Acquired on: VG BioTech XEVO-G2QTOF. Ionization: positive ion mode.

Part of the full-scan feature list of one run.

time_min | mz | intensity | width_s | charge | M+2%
11.73 | 351.200 | 2.7e2 | 24 | - | -
11.73 | 501.349 | 2.5e2 | 8 | - | -
11.73 | 338.335 | 1.5e2 | 6 | - | -
11.74 | 526.231 | 2.7e2 | 4 | - | -
11.74 | 136.020 | 1.9e2 | 6 | - | -
11.74 | 251.186 | 1.5e2 | 6 | - | -
11.74 | 235.140 | 1.4e2 | 6 | - | -
11.74 | 399.182 | 1.3e2 | 4 | - | -
11.75 | 129.067 | 1.9e2 | 12 | - | -
11.75 | 638.402 | 1.6e2 | 4 | - | -
11.75 | 184.984 | 1.6e2 | 5 | - | -
11.75 | 429.006 | 1.3e2 | 9 | - | -
11.78 | 637.420 | 3.6e2 | 7 | - | -
11.78 | 143.125 | 3.2e2 | 13 | - | -
11.78 | 236.961 | 2.3e2 | 9 | - | -
11.78 | 135.080 | 2.1e2 | 18 | - | -
11.78 | 409.176 | 1.4e2 | 9 | - | -
11.79 | 233.081 | 3.3e2 | 7 | - | -
11.79 | 254.154 | 2.9e2 | 5 | - | -
11.79 | 413.176 | 1.7e2 | 2 | - | -
11.79 | 207.163 | 1.2e2 | 8 | - | -
11.80 | 102.130 | 5.4e2 | 4 | - | -
11.80 | 637.410 | 4.3e2 | 9 | 1 | -
11.80 | 351.194 | 3.9e2 | 10 | - | -
11.80 | 234.964 | 2.2e2 | 2 | - | -
11.80 | 279.096 | 2.0e2 | 10 | - | -
11.80 | 187.126 | 1.9e2 | 6 | - | -
11.81 | 122.925 | 2.3e2 | 15 | - | -
11.81 | 187.120 | 1.4e2 | 13 | - | -
11.82 | 349.173 | 5.4e2 | 9 | - | -
11.82 | 275.127 | 1.9e2 | 13 | - | -
11.82 | 541.224 | 1.4e2 | 5 | - | -
11.82 | 415.179 | 1.4e2 | 2 | - | -
11.84 | 236.145 | 1.7e2 | 6 | - | -
11.84 | 140.105 | 1.7e2 | 18 | - | -
11.84 | 321.142 | 1.4e2 | 7 | - | -
11.84 | 227.181 | 1.2e2 | 4 | - | -
11.84 | 526.254 | 1.2e2 | 8 | - | -
11.85 | 189.962 | 1.8e2 | 11 | - | -
11.85 | 837.514 | 1.7e2 | 4 | - | -
11.85 | 336.205 | 1.6e2 | 20 | - | -
11.85 | 381.175 | 1.3e2 | 19 | - | -
11.86 | 526.315 | 3.6e2 | 3 | - | -
11.86 | 354.411 | 2.7e2 | 6 | - | -
11.86 | 241.161 | 2.4e2 | 4 | - | -
11.86 | 235.182 | 2.3e2 | 9 | - | -
11.86 | 182.189 | 1.2e2 | 15 | - | -
11.87 | 112.089 | 2.5e2 | 6 | - | -
11.87 | 228.195 | 2.2e2 | 2 | - | -
11.87 | 347.186 | 1.7e2 | 16 | - | -
11.88 | 548.334 | 5.5e2 | 9 | - | -
11.88 | 289.142 | 5.2e2 | 12 | - | -
11.88 | 526.327 | 5.0e2 | 7 | - | -
11.88 | 525.244 | 2.2e2 | 12 | - | -
11.89 | 245.115 | 7.5e2 | 89 | - | -
11.89 | 240.159 | 6.6e2 | 26 | - | -
11.89 | 351.189 | 3.4e2 | 6 | - | -
11.89 | 515.853 | 2.7e2 | 6 | 2 | -
11.89 | 367.181 | 2.7e2 | 9 | - | -
11.89 | 537.868 | 2.4e2 | 9 | - | -
11.89 | 1013.700 | 2.2e2 | 7 | - | -
11.89 | 200.169 | 2.1e2 | 9 | - | -
11.89 | 365.183 | 1.4e2 | 7 | - | -
11.89 | 425.164 | 1.2e2 | 6 | - | -
11.92 | 335.205 | 4.7e2 | 5 | - | -
11.92 | 337.212 | 1.7e2 | 13 | - | -
11.92 | 170.092 | 1.6e2 | 8 | - | -
11.92 | 354.414 | 1.5e2 | 5 | - | -
11.93 | 925.627 | 4.5e2 | 10 | - | -
11.93 | 749.526 | 4.5e2 | 5 | - | -
11.93 | 504.803 | 3.6e2 | 5 | - | -
11.93 | 482.293 | 3.6e2 | 6 | - | -
11.93 | 146.984 | 2.1e2 | 15 | - | -
11.93 | 493.835 | 2.1e2 | 7 | - | -
11.93 | 570.849 | 1.6e2 | 8 | 2 | -
11.93 | 191.959 | 1.2e2 | 7 | - | -
11.95 | 526.821 | 4.5e2 | 11 | 2 | -
11.95 | 565.147 | 2.6e2 | 12 | - | -
11.95 | 548.840 | 2.1e2 | 13 | - | -
11.95 | 425.158 | 1.8e2 | 3 | - | -
11.95 | 142.097 | 1.4e2 | 6 | - | -
11.95 | 1014.667 | 1.3e2 | 4 | - | -
11.95 | 837.558 | 5.5e2 | 12 | 1 | 18
11.95 | 365.173 | 3.8e2 | 7 | - | -
11.95 | 706.497 | 2.5e2 | 3 | - | -
11.95 | 236.968 | 1.6e2 | 5 | - | -
11.95 | 143.128 | 1.5e2 | 2 | - | -
11.95 | 212.125 | 1.3e2 | 11 | - | -
11.96 | 881.596 | 7.4e2 | 4 | 1 | -
11.96 | 837.575 | 5.8e2 | 7 | - | -
11.96 | 969.648 | 5.0e2 | 9 | 1 | -
11.96 | 794.563 | 3.2e2 | 6 | - | -
11.96 | 926.618 | 2.7e2 | 7 | - | -
11.96 | 795.550 | 2.2e2 | 4 | - | -
11.96 | 772.605 | 1.8e2 | 2 | - | -
11.96 | 663.462 | 1.7e2 | 4 | - | -
11.96 | 102.093 | 1.3e2 | 7 | - | -
11.97 | 202.177 | 3.7e2 | 5 | - | -
11.97 | 596.511 | 2.1e2 | 4 | - | -
11.97 | 618.454 | 1.6e2 | 4 | - | -
11.97 | 139.913 | 1.4e2 | 9 | - | -
11.97 | 970.635 | 1.4e2 | 10 | - | -
11.98 | 728.584 | 1.4e2 | 5 | - | -
11.98 | 1014.696 | 1.3e2 | 4 | - | -
11.98 | 494.341 | 1.2e2 | 5 | - | -
11.99 | 793.539 | 6.8e2 | 7 | 1 | -
11.99 | 573.415 | 3.9e2 | 3 | - | -
11.99 | 541.221 | 1.8e2 | 7 | - | -
11.99 | 100.077 | 1.4e2 | 11 | - | -
11.99 | 212.129 | 1.2e2 | 7 | - | -
12.00 | 749.517 | 6.3e2 | 4 | - | -
12.00 | 661.467 | 5.2e2 | 7 | - | -
12.00 | 925.612 | 4.2e2 | 4 | - | -
12.00 | 926.632 | 3.4e2 | 2 | - | -
12.00 | 143.124 | 2.9e2 | 5 | - | -
12.00 | 367.191 | 2.7e2 | 13 | - | -
12.00 | 275.123 | 1.6e2 | 9 | - | -
12.00 | 170.098 | 1.5e2 | 16 | - | -
12.01 | 504.298 | 3.9e2 | 4 | - | -
12.01 | 525.220 | 3.9e2 | 11 | 1 | -
12.01 | 662.461 | 2.3e2 | 6 | - | -
12.01 | 765.508 | 1.4e2 | 6 | - | -
12.01 | 122.920 | 1.3e2 | 2 | - | -
12.02 | 335.200 | 4.0e2 | 7 | - | -
12.02 | 617.446 | 4.0e2 | 6 | - | -
12.02 | 529.385 | 3.5e2 | 6 | - | -
12.02 | 354.411 | 3.3e2 | 9 | - | -
12.02 | 530.388 | 2.1e2 | 6 | - | -
12.02 | 242.283 | 1.4e2 | 8 | - | -
12.02 | 210.148 | 1.4e2 | 8 | - | -
12.02 | 552.481 | 1.4e2 | 8 | - | -
12.02 | 102.088 | 1.2e2 | 6 | - | -
12.03 | 363.150 | 2.9e2 | 6 | - | -
12.03 | 441.334 | 2.6e2 | 7 | - | -
12.03 | 231.098 | 2.5e2 | 18 | - | -
12.03 | 234.958 | 2.0e2 | 5 | - | -
12.06 | 485.366 | 3.0e2 | 5 | - | -
12.07 | 427.376 | 6.7e2 | 7 | - | -
12.07 | 353.217 | 1.7e2 | 4 | - | -
12.07 | 191.961 | 1.7e2 | 15 | - | -
12.07 | 279.092 | 1.6e2 | 4 | - | -
12.09 | 428.386 | 2.3e2 | 5 | - | -
12.09 | 485.345 | 1.3e2 | 6 | - | -
12.09 | 136.019 | 1.3e2 | 5 | - | -
12.10 | 198.147 | 3.4e2 | 8 | - | -
12.10 | 121.064 | 2.2e2 | 24 | - | -
12.10 | 143.126 | 2.2e2 | 3 | - | -
12.10 | 206.884 | 1.4e2 | 10 | - | -
12.11 | 367.188 | 3.4e2 | 8 | - | -
12.12 | 289.142 | 4.9e2 | 13 | - | -
12.12 | 200.164 | 4.7e2 | 16 | - | -
12.12 | 185.114 | 2.2e2 | 4 | - | -
12.12 | 383.178 | 1.4e2 | 4 | - | -
12.13 | 351.194 | 4.1e2 | 12 | - | -
12.13 | 365.174 | 3.7e2 | 8 | - | -
12.13 | 114.091 | 1.7e2 | 10 | - | -
12.13 | 124.113 | 1.3e2 | 7 | - | -
12.14 | 466.330 | 4.1e2 | 8 | - | -
12.14 | 202.178 | 3.7e2 | 6 | - | -
12.14 | 565.165 | 2.3e2 | 5 | - | -
12.14 | 297.245 | 1.6e2 | 6 | - | -
12.14 | 429.232 | 1.6e2 | 4 | - | -
12.14 | 349.134 | 1.6e2 | 6 | - | -
12.14 | 140.109 | 1.4e2 | 8 | - | -
12.15 | 335.197 | 5.1e2 | 15 | - | -
12.15 | 187.127 | 2.3e2 | 11 | - | -
12.15 | 241.166 | 1.9e2 | 2 | - | -
12.15 | 337.203 | 1.2e2 | 13 | - | -
12.16 | 525.227 | 4.1e2 | 15 | - | -
12.16 | 365.161 | 2.3e2 | 6 | - | -
12.16 | 353.200 | 1.9e2 | 9 | - | -
12.16 | 403.111 | 1.5e2 | 8 | - | -
12.16 | 321.139 | 1.3e2 | 9 | - | -
12.19 | 198.147 | 3.0e2 | 15 | - | -
12.19 | 565.141 | 1.9e2 | 6 | - | -
12.19 | 279.094 | 1.6e2 | 6 | - | -
12.19 | 337.213 | 1.5e2 | 14 | - | -
12.19 | 431.011 | 1.4e2 | 4 | - | -
12.19 | 241.160 | 1.3e2 | 14 | - | -
12.19 | 570.341 | 1.2e2 | 8 | - | -
12.20 | 541.214 | 1.8e2 | 4 | - | -
12.20 | 111.020 | 1.8e2 | 8 | - | -
12.20 | 129.066 | 1.7e2 | 12 | - | -
12.21 | 351.202 | 2.1e2 | 7 | - | -
12.22 | 351.191 | 3.2e2 | 8 | 1 | -
12.22 | 130.161 | 2.6e2 | 3 | - | -
12.22 | 367.196 | 2.4e2 | 7 | - | -
12.23 | 171.148 | 4.5e2 | 27 | - | -
12.23 | 367.182 | 2.3e2 | 4 | - | -
12.23 | 235.181 | 2.1e2 | 14 | - | -
12.24 | 354.410 | 3.2e2 | 6 | - | -
12.24 | 383.184 | 1.5e2 | 7 | - | -
12.24 | 541.223 | 1.5e2 | 7 | - | -
12.24 | 189.961 | 1.3e2 | 11 | - | -
12.25 | 353.209 | 2.7e2 | 8 | - | -
12.26 | 226.173 | 2.7e2 | 6 | - | -
12.26 | 212.128 | 2.4e2 | 5 | - | -
12.27 | 144.986 | 3.9e2 | 8 | - | -
12.27 | 335.192 | 3.4e2 | 10 | - | -
12.27 | 233.079 | 2.9e2 | 8 | - | -
